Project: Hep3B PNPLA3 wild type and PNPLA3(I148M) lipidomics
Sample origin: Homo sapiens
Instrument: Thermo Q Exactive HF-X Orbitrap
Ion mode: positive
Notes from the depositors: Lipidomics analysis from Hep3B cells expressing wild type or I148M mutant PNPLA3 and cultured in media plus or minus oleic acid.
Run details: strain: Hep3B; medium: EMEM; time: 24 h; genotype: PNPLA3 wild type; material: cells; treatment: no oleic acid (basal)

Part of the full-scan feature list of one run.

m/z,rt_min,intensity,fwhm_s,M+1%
897.730,20.87,2.7e6,5,-
992.865,20.87,2.5e6,5,61
883.762,20.87,2.3e6,5,-
869.264,20.87,1.7e6,5,-
884.435,20.87,1.6e6,5,-
1813.615,20.87,1.3e6,5,150
1775.601,20.88,3.6e6,9,-
680.480,20.88,9.5e5,19,-
760.672,20.88,9.2e5,4,-
1839.636,20.88,9.0e5,6,-
985.819,20.88,6.9e5,4,-
921.786,20.90,6.5e6,5,64
933.787,20.90,4.7e6,6,64
843.741,20.90,3.5e6,4,-
1815.628,20.90,1.9e6,6,-
655.566,20.90,1.5e6,5,-
628.499,20.90,1.2e6,13,-
862.784,20.91,6.4e6,5,65
1363.203,20.91,5.9e6,4,122
1004.864,20.91,3.6e6,8,99
972.856,20.91,2.5e6,5,74
937.761,20.91,1.8e6,4,-
949.760,20.91,1.4e6,7,-
911.806,20.91,1.2e6,5,-
352.245,20.91,8.2e5,17,-
726.690,20.91,7.6e5,5,-
1789.614,20.93,5.1e6,5,127
1801.614,20.93,3.3e6,7,139
1752.596,20.93,1.5e6,11,-
556.441,20.93,1.2e6,18,-
631.564,20.93,1.1e6,7,-
747.662,20.93,1.0e6,17,-
920.614,20.93,7.8e5,4,-
911.745,20.94,7.2e6,5,68
1776.604,20.94,5.0e6,9,60
665.597,20.94,4.2e6,89,54
883.099,20.94,3.6e6,6,-
898.635,20.94,3.4e6,6,-
891.716,20.94,3.3e6,4,-
836.768,20.94,3.1e6,4,-
891.900,20.94,2.6e6,3,-
899.651,20.94,2.3e6,6,-
1828.634,20.94,2.2e6,10,78
884.088,20.94,2.0e6,6,-
614.483,20.94,1.8e6,257,-
1768.558,20.94,1.8e6,3,136
874.790,20.94,1.5e6,7,-
704.629,20.94,1.3e6,19,-
222.706,20.94,1.1e6,4,-
222.951,20.94,1.1e6,5,-
1030.880,20.94,1.0e6,10,-
222.957,20.94,1.0e6,3,-
978.847,20.96,6.2e6,7,81
589.518,20.96,2.8e6,5,45
891.303,20.96,1.8e6,3,-
222.700,20.96,1.5e6,6,-
658.509,20.96,1.3e6,19,-
664.456,20.96,1.2e6,15,-
239.148,20.96,8.3e5,8,-
848.770,20.96,7.6e5,12,-
1742.538,20.97,2.3e6,4,128
1589.416,20.97,1.5e6,5,99
1853.643,20.97,1.2e6,7,98
701.583,20.97,1.0e6,9,-
849.778,20.97,8.9e5,4,-
468.389,20.97,7.4e5,12,-
857.416,20.99,3.8e6,5,-
1563.401,20.99,2.8e6,8,132
858.406,20.99,2.4e6,5,-
873.296,20.99,2.2e6,5,-
452.394,20.99,1.1e6,10,-
216.453,20.99,9.1e5,6,-
216.447,20.99,8.8e5,5,-
672.525,20.99,7.6e5,10,-
637.623,20.99,7.3e5,15,-
885.730,21.00,6.0e6,5,76
563.503,21.00,5.9e6,5,36
716.633,21.00,5.2e6,10,51
872.282,21.00,3.7e6,5,-
1716.518,21.00,3.3e6,5,115
216.196,21.00,1.6e6,6,-
216.202,21.00,1.2e6,5,-
546.284,21.00,7.6e5,6,-
1685.553,21.02,7.5e6,4,154
580.537,21.02,2.1e6,8,-
967.880,21.02,2.0e6,16,-
1827.629,21.02,1.6e6,11,-
1538.388,21.02,1.2e6,14,-
600.467,21.02,9.4e5,14,-
834.792,21.02,8.0e5,6,-
1726.579,21.02,7.9e5,9,-
204.097,21.02,7.2e5,8,-
894.810,21.03,7.5e6,5,58
1660.540,21.03,4.1e6,4,-
724.604,21.03,2.1e6,12,-
760.582,21.03,1.4e6,20,-
707.605,21.03,1.2e6,13,-
496.420,21.03,1.2e6,17,-
630.618,21.03,9.2e5,5,-
1032.894,21.05,6.8e6,6,73
968.863,21.05,6.3e6,9,72
859.715,21.05,4.0e6,5,54
537.487,21.05,2.2e6,5,37
729.658,21.05,2.1e6,14,-
1036.889,21.05,1.6e6,5,72
1051.914,21.05,1.1e6,12,-
966.852,21.05,1.1e6,6,-
760.672,21.05,9.7e5,6,-
246.101,21.05,9.5e5,17,-
1012.836,21.05,7.8e5,5,-
985.818,21.06,4.5e6,5,69
700.606,21.06,1.8e6,60,-
419.315,21.06,1.7e6,18,-
338.341,21.06,1.2e6,15,-
1002.796,21.06,1.0e6,5,-
217.104,21.06,9.6e5,15,-
512.300,21.06,7.4e5,6,-
1010.878,21.08,1.3e6,13,-
726.690,21.08,1.0e6,3,-
584.472,21.08,9.3e5,16,-
504.040,21.08,8.2e5,4,-
721.587,21.08,7.4e5,4,-
959.803,21.09,3.6e6,6,76
994.877,21.09,2.3e6,6,85
975.776,21.09,1.3e6,4,-
1753.607,21.09,1.2e6,4,-
282.279,21.09,1.1e6,18,-
951.776,21.11,5.6e6,4,74
972.895,21.11,3.2e6,4,62
699.602,21.11,3.1e6,55,-
526.431,21.11,1.7e6,252,-
939.200,21.12,2.9e6,3,-
922.605,21.12,2.8e6,3,-
971.877,21.12,2.3e6,4,-
940.218,21.12,1.8e6,3,-
1630.450,21.12,1.7e6,4,-
1867.657,21.12,1.3e6,4,160
1000.897,21.12,1.2e6,11,-
384.325,21.12,1.0e6,3,-
1823.605,21.13,4.5e6,3,-
912.842,21.13,2.9e6,5,-
897.919,21.13,1.9e6,7,-
202.180,21.13,1.4e6,3,-
232.714,21.13,1.1e6,4,-
232.708,21.13,1.1e6,4,-
925.762,21.15,6.2e6,5,67
946.875,21.15,5.2e6,7,63
1796.580,21.15,4.5e6,4,174
896.931,21.15,2.8e6,5,-
226.454,21.15,1.9e6,3,-
713.655,21.15,1.4e6,7,-
226.461,21.15,1.3e6,4,-
438.378,21.15,1.1e6,19,-
214.377,21.16,4.1e6,11,-
226.203,21.16,3.1e6,6,-
226.210,21.16,2.8e6,6,-
1816.633,21.18,2.2e6,5,-
1770.571,21.19,5.0e6,4,110
1527.398,21.21,2.3e6,7,120
886.477,21.21,1.9e6,7,-
219.957,21.21,1.8e6,4,-
302.790,21.21,1.8e6,13,-
871.247,21.22,6.3e6,4,-
899.744,21.22,5.8e6,6,82
1744.552,21.22,5.0e6,4,-
219.700,21.22,3.5e6,5,-
219.706,21.22,3.1e6,5,-
887.498,21.22,2.8e6,6,-
219.951,21.22,1.8e6,5,-
640.603,21.24,4.1e6,7,58
1887.745,21.24,1.4e6,8,-
1475.368,21.25,6.0e6,4,110
1719.539,21.25,5.0e6,4,86
214.380,21.25,3.0e6,9,-
540.447,21.25,1.4e6,22,-
213.447,21.25,1.3e6,5,-
213.202,21.27,1.9e6,5,-
213.453,21.27,1.4e6,5,-
1501.383,21.28,6.9e6,7,124
213.196,21.28,2.3e6,5,-
658.595,21.28,1.6e6,40,-
549.487,21.28,1.3e6,4,-
980.863,21.30,3.3e6,4,63
845.567,21.30,3.0e6,5,-
860.129,21.30,2.8e6,6,-
994.879,21.30,1.9e6,6,-
846.555,21.30,1.9e6,5,-
936.807,21.30,1.5e6,7,-
877.804,21.30,1.4e6,22,-
672.526,21.30,8.3e5,14,-
1237.155,21.31,5.8e6,5,84
1859.724,21.31,4.3e6,4,122
671.573,21.31,3.6e6,5,-
1449.354,21.31,2.2e6,4,103
1833.706,21.31,2.0e6,5,178
233.226,21.31,1.4e6,5,-
917.834,21.31,1.4e6,5,-
1268.127,21.31,1.3e6,5,-
1885.737,21.31,1.2e6,8,-
1912.758,21.31,1.1e6,4,-
313.289,21.31,9.4e5,3,-
201.163,21.31,8.9e5,4,-
256.263,21.31,8.0e5,25,-
1289.187,21.33,7.2e6,8,98
614.586,21.33,4.5e6,4,43
1194.112,21.33,3.9e6,4,74
968.868,21.33,2.6e6,10,69
243.210,21.33,2.5e6,5,-
257.226,21.33,2.0e6,4,-
287.273,21.33,1.8e6,5,-
1216.093,21.33,1.7e6,4,-
215.179,21.33,1.6e6,5,-
259.242,21.33,1.5e6,5,-
273.257,21.33,1.3e6,4,-
203.179,21.33,1.3e6,5,-
247.242,21.33,1.1e6,4,-
219.210,21.33,1.1e6,4,-
217.195,21.33,9.7e5,4,-
367.335,21.33,9.0e5,13,-
261.257,21.33,8.4e5,4,-
403.232,21.33,7.0e5,12,-
1341.218,21.34,2.7e6,7,109
949.817,21.34,2.7e6,7,60
697.589,21.34,2.1e6,5,40
954.847,21.34,1.1e6,6,78
987.833,21.34,9.4e5,15,87
1028.915,21.34,7.9e5,14,-
649.591,21.34,7.7e5,5,-
1032.893,21.36,3.4e6,5,82
961.817,21.36,1.6e6,7,62
1251.169,21.36,1.5e6,5,-
824.768,21.36,9.8e5,14,-
1005.856,21.36,8.0e5,15,-
1295.144,21.36,6.0e5,5,-
723.601,21.37,6.2e6,80,51
890.816,21.37,4.3e6,5,84
383.330,21.37,2.0e6,5,-
645.581,21.37,1.9e6,5,47
935.802,21.37,1.6e6,9,-
1000.893,21.37,1.4e6,10,64
644.493,21.37,1.2e6,10,-
617.550,21.37,1.2e6,5,-
702.538,21.37,1.1e6,223,-
1304.205,21.37,9.1e5,9,-
964.907,21.37,9.0e5,16,-
851.788,21.37,7.8e5,15,-
743.677,21.37,7.5e5,17,-
911.749,21.37,7.2e5,4,-
371.315,21.37,5.7e5,12,-
1006.879,21.39,6.5e6,5,60
974.872,21.39,4.6e6,5,53
939.777,21.39,3.3e6,5,67
1367.233,21.39,2.5e6,5,71
1819.661,21.39,1.2e6,5,129
1393.249,21.39,1.1e6,4,-
927.040,21.39,1.0e6,6,-
352.245,21.39,7.9e5,218,-
1806.651,21.39,5.9e5,4,-
862.821,21.40,4.3e6,4,64
942.848,21.40,2.4e6,4,59
1793.646,21.40,1.8e6,4,136
1394.253,21.40,1.6e6,4,-
570.457,21.40,1.6e6,251,-
1620.467,21.40,1.3e6,6,-
1595.456,21.40,1.2e6,4,-
1567.433,21.40,9.6e5,8,109
1419.266,21.40,9.3e5,5,-
637.623,21.40,8.1e5,19,-
1619.465,21.40,7.4e5,8,-
589.555,21.40,7.0e5,4,-
825.773,21.40,6.1e5,12,-
619.565,21.42,5.8e6,6,39
864.797,21.42,2.5e6,5,58
537.535,21.42,7.8e5,8,-
913.762,21.43,5.3e6,5,67
591.534,21.43,3.9e6,7,37
1767.632,21.43,2.5e6,4,156
876.801,21.43,1.9e6,20,-
885.084,21.43,1.7e6,5,-
900.682,21.43,1.6e6,4,-
563.539,21.43,1.4e6,6,46
903.818,21.43,1.4e6,24,-
886.074,21.43,1.0e6,4,-
901.699,21.43,9.1e5,4,-
1541.414,21.43,7.4e5,6,82
1013.849,21.43,6.9e5,12,-
1004.956,21.43,6.5e5,4,-
223.204,21.43,6.4e5,6,-
1034.910,21.45,6.3e6,12,71
836.806,21.45,3.6e6,5,62
1060.926,21.45,1.5e6,8,78
1303.202,21.45,6.7e5,8,-
504.040,21.45,6.5e5,14,-
1329.220,21.45,6.1e5,8,104
970.879,21.46,5.5e6,15,78
593.550,21.46,4.4e6,6,41
1741.614,21.46,1.2e6,4,135
271.151,21.46,1.1e6,12,-
922.842,21.48,3.4e6,4,53
565.519,21.48,2.8e6,5,41
1265.187,21.48,2.7e6,4,98
887.746,21.48,2.5e6,4,57
628.499,21.48,8.4e5,23,-
654.618,21.49,4.7e6,5,48
980.862,21.49,2.9e6,5,68
1318.221,21.49,1.5e6,4,-
1296.156,21.49,1.2e6,4,-
1355.233,21.49,9.3e5,12,93
756.664,21.49,8.9e5,4,-
1503.403,21.49,8.7e5,4,127
663.639,21.49,8.7e5,24,-
680.636,21.49,7.6e5,12,-
996.894,21.51,1.8e6,12,89
1928.789,21.51,1.7e6,4,-
1593.447,21.51,1.5e6,5,139
989.848,21.51,9.0e5,4,-
765.593,21.52,2.3e6,5,58
727.638,21.52,1.8e6,5,60
257.226,21.52,1.4e6,5,-
800.689,21.52,1.3e6,5,75
259.242,21.52,1.2e6,5,-
215.179,21.52,1.1e6,6,-
229.195,21.52,8.7e5,5,-
247.242,21.52,8.2e5,5,-
203.179,21.52,7.6e5,4,-
201.164,21.52,7.3e5,4,-
233.226,21.52,6.3e5,5,-
243.211,21.54,1.5e6,5,-
287.273,21.54,1.2e6,6,-
1407.267,21.54,1.2e6,5,91
1476.246,21.54,1.1e6,4,100
273.257,21.54,9.6e5,5,-
1014.904,21.55,3.9e6,5,61
1685.509,21.55,3.5e6,6,119
979.808,21.55,2.5e6,6,83
702.650,21.55,2.4e6,60,-
1000.921,21.55,1.4e6,4,44
383.330,21.55,1.2e6,5,-
1899.722,21.55,1.2e6,4,89
234.097,21.55,8.8e5,28,-
950.255,21.55,8.6e5,4,-
226.951,21.55,7.3e5,15,-
468.389,21.55,7.2e5,20,-
218.211,21.55,6.9e5,19,-
239.715,21.55,6.5e5,4,-
659.596,21.57,7.3e6,5,44
1659.494,21.57,7.2e6,5,127
953.792,21.57,6.7e6,6,66
974.909,21.57,4.0e6,6,51
1497.310,21.57,3.0e6,4,124
684.611,21.57,2.5e6,60,-
666.657,21.57,2.1e6,91,-
658.510,21.57,1.3e6,226,-
968.882,21.57,1.3e6,23,-
1665.454,21.57,1.1e6,4,67
688.633,21.57,1.1e6,9,-
556.442,21.57,9.9e5,22,-
233.218,21.57,9.4e5,5,-
713.655,21.57,8.9e5,25,-
290.269,21.57,7.6e5,12,-
228.196,21.57,6.4e5,12,-
1873.709,21.58,3.6e6,5,147
631.565,21.58,2.7e6,6,50
1633.478,21.58,1.4e6,4,98
925.575,21.58,1.4e6,5,-
233.211,21.58,1.2e6,6,-
512.415,21.58,1.0e6,55,-
717.612,21.58,9.3e5,24,-
246.101,21.58,8.2e5,28,-
571.460,21.58,7.1e5,27,-
924.585,21.60,2.4e6,8,-
941.252,21.60,2.1e6,6,-
942.268,21.60,1.6e6,5,41
1853.652,21.60,1.5e6,5,-
438.378,21.60,1.1e6,26,-
233.462,21.60,7.9e5,4,-
211.133,21.60,6.9e5,23,-
1827.636,21.61,2.4e6,5,44
666.600,21.61,2.1e6,12,-
282.279,21.61,1.2e6,222,-
549.486,21.61,1.0e6,12,-
639.581,21.61,9.3e5,22,-
688.520,21.61,8.3e5,19,-
246.242,21.61,7.1e5,26,-
956.863,21.62,7.3e6,4,60
915.902,21.62,2.8e6,6,-
603.534,21.62,2.3e6,10,47
313.321,21.62,1.9e6,242,-
482.405,21.62,1.5e6,225,-
661.609,21.62,1.4e6,8,-
1826.632,21.62,1.3e6,4,-
760.582,21.62,1.2e6,26,-
226.965,21.62,9.4e5,5,-
384.325,21.62,9.0e5,10,-
537.535,21.62,7.6e5,14,-
927.776,21.64,7.4e6,6,56
948.892,21.64,4.7e6,6,55
683.607,21.64,4.4e6,31,-
914.885,21.64,4.0e6,6,-
898.914,21.64,3.9e6,6,-
